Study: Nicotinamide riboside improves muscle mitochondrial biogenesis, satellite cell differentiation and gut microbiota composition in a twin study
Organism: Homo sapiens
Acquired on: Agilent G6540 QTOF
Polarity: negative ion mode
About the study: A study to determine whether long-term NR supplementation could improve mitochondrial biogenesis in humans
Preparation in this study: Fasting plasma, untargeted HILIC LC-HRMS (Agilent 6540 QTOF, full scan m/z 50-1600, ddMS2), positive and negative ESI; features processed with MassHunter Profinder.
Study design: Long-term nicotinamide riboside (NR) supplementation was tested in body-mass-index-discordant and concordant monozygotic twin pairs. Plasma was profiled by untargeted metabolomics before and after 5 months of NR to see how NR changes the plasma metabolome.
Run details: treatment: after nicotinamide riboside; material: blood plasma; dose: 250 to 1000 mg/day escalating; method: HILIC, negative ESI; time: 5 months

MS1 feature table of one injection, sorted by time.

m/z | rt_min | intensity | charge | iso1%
684.997 | 12.01 | 1.0e3 | - | -
685.009 | 12.02 | 8.9e2 | - | -
731.002 | 12.03 | 1.3e3 | - | -
630.996 | 12.03 | 1.1e3 | - | -
499.002 | 12.03 | 1.1e3 | - | -
709.000 | 12.03 | 1.1e3 | - | -
881.002 | 12.03 | 9.1e2 | - | -
809.010 | 12.03 | 8.1e2 | - | -
911.009 | 12.04 | 9.7e2 | - | -
210.998 | 12.04 | 9.4e2 | - | -
312.996 | 12.04 | 9.4e2 | - | -
316.989 | 12.05 | 1.3e3 | - | -
693.001 | 12.05 | 1.1e3 | - | -
328.994 | 12.05 | 9.7e2 | - | -
274.988 | 12.05 | 9.6e2 | - | -
715.001 | 12.06 | 1.2e3 | - | -
271.000 | 12.06 | 8.8e2 | - | -
433.001 | 12.07 | 1.2e3 | - | -
291.000 | 12.07 | 1.2e3 | - | -
462.999 | 12.07 | 1.1e3 | - | -
342.995 | 12.07 | 1.1e3 | - | -
288.999 | 12.07 | 9.2e2 | - | -
773.012 | 12.07 | 9.1e2 | - | -
367.001 | 12.08 | 1.2e3 | - | -
803.009 | 12.08 | 1.1e3 | - | -
897.007 | 12.08 | 9.4e2 | - | -
705.001 | 12.09 | 1.3e3 | - | -
414.998 | 12.09 | 1.1e3 | - | -
865.004 | 12.09 | 9.3e2 | - | -
901.006 | 12.09 | 8.9e2 | - | -
460.995 | 12.10 | 1.2e3 | - | -
561.004 | 12.10 | 1.0e3 | - | -
939.008 | 12.10 | 9.3e2 | - | -
915.003 | 12.10 | 9.3e2 | - | -
825.003 | 12.10 | 9.1e2 | - | -
310.996 | 12.10 | 8.9e2 | - | -
1031.014 | 12.10 | 8.3e2 | - | -
618.997 | 12.11 | 1.3e3 | - | -
540.997 | 12.11 | 1.2e3 | - | -
630.995 | 12.11 | 1.2e3 | - | -
284.992 | 12.11 | 1.0e3 | - | -
302.990 | 12.12 | 1.2e3 | - | -
412.991 | 12.12 | 1.2e3 | - | -
288.996 | 12.12 | 9.0e2 | - | -
913.010 | 12.12 | 8.3e2 | - | -
404.998 | 12.13 | 1.3e3 | - | -
637.003 | 12.13 | 1.2e3 | - | -
444.989 | 12.13 | 1.1e3 | - | -
332.994 | 12.13 | 9.9e2 | - | -
320.993 | 12.13 | 9.3e2 | - | -
286.986 | 12.13 | 8.8e2 | - | -
578.994 | 12.14 | 1.2e3 | - | -
684.997 | 12.14 | 1.0e3 | - | -
242.989 | 12.14 | 1.0e3 | - | -
620.992 | 12.14 | 9.3e2 | - | -
941.010 | 12.14 | 8.1e2 | - | -
654.995 | 12.15 | 1.2e3 | - | -
362.988 | 12.15 | 1.0e3 | - | -
428.991 | 12.16 | 1.0e3 | - | -
771.005 | 12.16 | 1.0e3 | - | -
278.990 | 12.16 | 9.7e2 | - | -
304.995 | 12.17 | 1.2e3 | - | -
354.989 | 12.17 | 1.2e3 | - | -
703.000 | 12.17 | 1.1e3 | - | -
364.991 | 12.17 | 1.0e3 | - | -
859.006 | 12.17 | 8.9e2 | - | -
370.995 | 12.18 | 1.3e3 | - | -
663.005 | 12.18 | 1.2e3 | - | -
330.995 | 12.18 | 9.7e2 | - | -
280.985 | 12.18 | 9.3e2 | - | -
224.996 | 12.18 | 8.6e2 | - | -
715.005 | 12.19 | 1.2e3 | - | -
320.998 | 12.19 | 1.0e3 | - | -
298.992 | 12.19 | 9.7e2 | - | -
493.003 | 12.19 | 9.2e2 | - | -
863.007 | 12.19 | 8.9e2 | - | -
310.996 | 12.19 | 8.2e2 | - | -
544.997 | 12.20 | 1.3e3 | - | -
789.004 | 12.20 | 1.1e3 | - | -
312.992 | 12.20 | 1.1e3 | - | -
354.994 | 12.21 | 1.1e3 | - | -
831.006 | 12.21 | 9.6e2 | - | -
659.008 | 12.22 | 1.0e3 | - | -
208.985 | 12.22 | 9.1e2 | - | -
247.000 | 12.22 | 8.5e2 | - | -
1049.008 | 12.22 | 8.1e2 | - | -
821.006 | 12.23 | 1.1e3 | - | -
781.000 | 12.23 | 1.0e3 | - | -
447.001 | 12.23 | 1.0e3 | - | -
238.996 | 12.23 | 8.7e2 | - | -
701.009 | 12.23 | 8.4e2 | - | -
412.998 | 12.24 | 1.2e3 | - | -
272.994 | 12.24 | 1.2e3 | - | -
600.995 | 12.24 | 1.1e3 | - | -
352.993 | 12.24 | 1.1e3 | - | -
577.005 | 12.24 | 9.8e2 | - | -
871.009 | 12.24 | 9.2e2 | - | -
753.004 | 12.25 | 1.2e3 | - | -
340.997 | 12.25 | 1.2e3 | - | -
292.991 | 12.25 | 1.1e3 | - | -
